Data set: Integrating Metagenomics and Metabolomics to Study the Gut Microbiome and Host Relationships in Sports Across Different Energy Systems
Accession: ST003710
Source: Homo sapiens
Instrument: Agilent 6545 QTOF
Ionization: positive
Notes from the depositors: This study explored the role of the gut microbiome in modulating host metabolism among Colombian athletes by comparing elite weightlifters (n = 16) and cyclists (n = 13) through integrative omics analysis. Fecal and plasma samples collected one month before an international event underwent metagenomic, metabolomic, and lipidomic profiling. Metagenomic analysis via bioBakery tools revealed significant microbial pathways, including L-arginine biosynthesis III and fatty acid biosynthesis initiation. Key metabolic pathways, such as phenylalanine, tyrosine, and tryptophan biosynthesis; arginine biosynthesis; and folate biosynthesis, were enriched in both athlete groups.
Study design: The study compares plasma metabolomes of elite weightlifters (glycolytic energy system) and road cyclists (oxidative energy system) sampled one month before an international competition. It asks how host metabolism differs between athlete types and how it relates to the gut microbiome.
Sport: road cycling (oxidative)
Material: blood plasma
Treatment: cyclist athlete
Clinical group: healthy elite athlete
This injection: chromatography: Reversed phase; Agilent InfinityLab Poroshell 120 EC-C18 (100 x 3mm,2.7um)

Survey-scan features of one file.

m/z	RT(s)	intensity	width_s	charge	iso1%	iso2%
407.154	782	1.5e3	4	-	-	-
232.170	783	5.2e3	5	-	-	-
311.295	783	3.2e3	6	-	-	-
617.428	783	3.1e3	7	1	38	-
135.117	783	2.3e3	7	-	-	-
311.165	783	1.9e3	9	-	-	-
163.075	783	1.5e3	11	-	-	-
149.036	783	1.3e3	11	-	-	-
93.956	784	2.1e3	20	-	-	-
222.113	784	1.7e3	39	-	-	-
478.351	784	1.3e3	15	-	-	-
472.327	785	1.9e3	6	-	-	-
494.309	785	1.6e3	6	-	-	-
788.661	785	1.4e3	17	-	-	-
416.366	785	1.2e3	12	-	-	-
468.391	786	5.9e3	8	1	30	-
573.402	786	3.4e3	10	-	-	-
381.207	786	2.9e3	4	-	-	-
123.117	786	2.0e3	13	-	-	-
221.190	786	1.8e3	5	-	-	-
575.284	787	5.9e3	6	1	28	-
904.479	787	5.1e3	14	1	59	40
478.330	787	3.0e3	41	1	44	-
291.232	787	2.6e3	13	-	-	-
882.492	787	2.1e3	31	1	87	-
463.341	787	1.5e3	13	-	-	-
747.607	787	1.2e3	17	-	-	-
279.232	788	6.3e3	6	-	-	-
464.314	788	5.1e3	4	-	-	-
473.347	788	4.0e3	7	-	-	-
538.245	788	3.4e3	4	-	-	-
310.311	788	2.4e3	7	-	-	-
191.143	788	2.0e3	7	-	-	-
540.242	788	1.6e3	4	-	-	-
504.343	788	1.6e3	12	-	-	-
505.350	788	1.4e3	5	-	-	-
619.492	789	8.4e3	14	1	44	13
304.228	789	4.7e3	4	-	-	-
529.376	789	4.4e3	10	-	-	-
107.049	789	3.3e3	13	-	-	-
